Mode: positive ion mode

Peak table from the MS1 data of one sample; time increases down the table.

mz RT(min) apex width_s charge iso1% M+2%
258.884 0.08 1.7e1 5 - - -
128.952 0.09 5.1e1 24 - - -
115.966 0.09 1.1e1 3 - - -
112.958 0.14 1.6e1 6 - - -
241.887 0.18 1.1e1 5 - - -
135.948 0.23 1.7e1 7 - - -
117.938 0.24 2.6e1 10 - - -
142.958 0.24 1.3e1 10 - - -
142.965 0.29 1.1e1 6 - - -
117.934 0.30 2.8e1 8 - - -
145.934 0.33 2.8e1 5 - - -
117.933 0.38 2.6e1 20 - - -
107.956 0.42 1.1e1 4 - - -
139.968 0.46 1.8e1 5 - - -
142.961 0.47 1.6e1 10 - - -
114.074 0.47 1.1e1 7 - - -
143.960 0.48 3.0e1 14 - - -
114.971 0.48 1.1e1 5 - - -
118.941 0.52 1.6e1 5 - - -
186.956 0.55 2.2e1 4 - - -
118.944 0.58 1.5e1 5 - - -
145.928 0.59 2.7e1 6 - - -
128.951 0.60 3.8e1 7 - - -
130.969 0.64 4.1e1 4 - - -
113.962 0.65 4.1e1 5 - - -
113.965 0.66 5.9e1 19 - - -
146.167 0.68 5.1e1 4 - - -
411.928 0.69 5.4e1 4 - - -
156.018 0.69 2.3e1 4 - - -
412.923 0.70 6.5e1 2 - - -
525.902 0.70 5.3e1 3 - - -
528.877 0.70 4.2e1 4 - - -
110.263 0.70 4.1e1 3 - - -
610.882 0.70 4.0e1 3 - - -
481.857 0.70 3.1e1 4 - - -
153.035 0.70 2.7e1 4 - - -
446.834 0.70 2.6e1 4 - - -
700.799 0.71 5.2e1 4 - - -
100.024 0.71 4.9e1 5 - - -
611.883 0.71 4.4e1 3 - - -
555.856 0.71 4.3e1 3 - - -
557.855 0.71 4.2e1 3 - - -
556.853 0.71 4.2e1 2 - - -
298.939 0.71 3.5e1 4 - - -
123.042 0.71 3.4e1 4 - - -
472.833 0.71 3.2e1 4 - - -
130.019 0.71 3.2e1 3 - - -
483.854 0.71 3.0e1 3 - - -
222.905 0.71 3.0e1 4 - - -
232.930 0.71 2.9e1 3 - - -
755.858 0.71 2.5e1 3 - - -
328.899 0.71 1.9e1 4 - - -
170.066 0.71 1.5e1 4 - - -
871.803 0.71 1.5e1 2 - - -
113.013 0.71 1.3e1 3 - - -
527.879 0.72 5.9e1 3 - - -
702.782 0.72 4.2e1 2 - - -
226.985 0.72 3.9e1 3 - - -
117.947 0.72 3.5e1 4 - - -
151.957 0.72 1.2e1 5 - - -
759.800 0.72 1.1e1 3 - - -
149.956 0.74 2.6e1 3 - - -
930.590 0.77 5.9e1 3 - - -
1014.549 0.77 5.8e1 4 - - -
594.743 0.77 5.8e1 3 - - -
678.708 0.77 5.6e1 3 - - -
1252.415 0.78 4.8e1 3 - - -
512.776 0.78 3.9e1 3 - - -
1520.298 0.78 3.1e1 2 - - -
764.654 0.78 3.1e1 3 - - -
1284.409 0.79 7.0e1 3 - - -
1133.465 0.79 6.9e1 3 - - -
786.594 0.79 6.4e1 2 - - -
1118.474 0.79 6.4e1 4 - - -
1250.415 0.79 6.3e1 3 - - -
1126.452 0.79 6.2e1 2 - - -
956.543 0.79 6.2e1 3 - - -
1286.410 0.79 6.1e1 3 - - -
1282.383 0.79 6.0e1 3 - - -
1202.441 0.79 5.8e1 3 - - -
1084.486 0.79 5.8e1 2 - - -
1049.492 0.79 5.3e1 3 - - -
1207.430 0.79 5.3e1 2 - - -
866.588 0.79 4.7e1 2 - - -
949.549 0.79 4.4e1 3 - - -
999.523 0.79 4.1e1 2 - - -
1456.318 0.79 3.9e1 3 - - -
1160.452 0.79 3.8e1 2 - - -
1378.347 0.79 3.8e1 3 - - -
1328.375 0.79 3.7e1 2 - - -
916.585 0.79 3.0e1 5 - - -
1090.467 0.79 6.8e1 2 - - -
714.660 0.79 5.4e1 3 - - -
1366.382 0.79 5.0e1 3 - - -
913.566 0.79 4.1e1 3 - - -
120.065 0.85 4.3e1 2 - - -
598.141 0.85 2.3e1 3 - - -
619.886 0.85 1.2e1 2 - - -
109.031 0.85 1.1e1 2 - - -
285.013 0.86 2.7e1 4 - - -
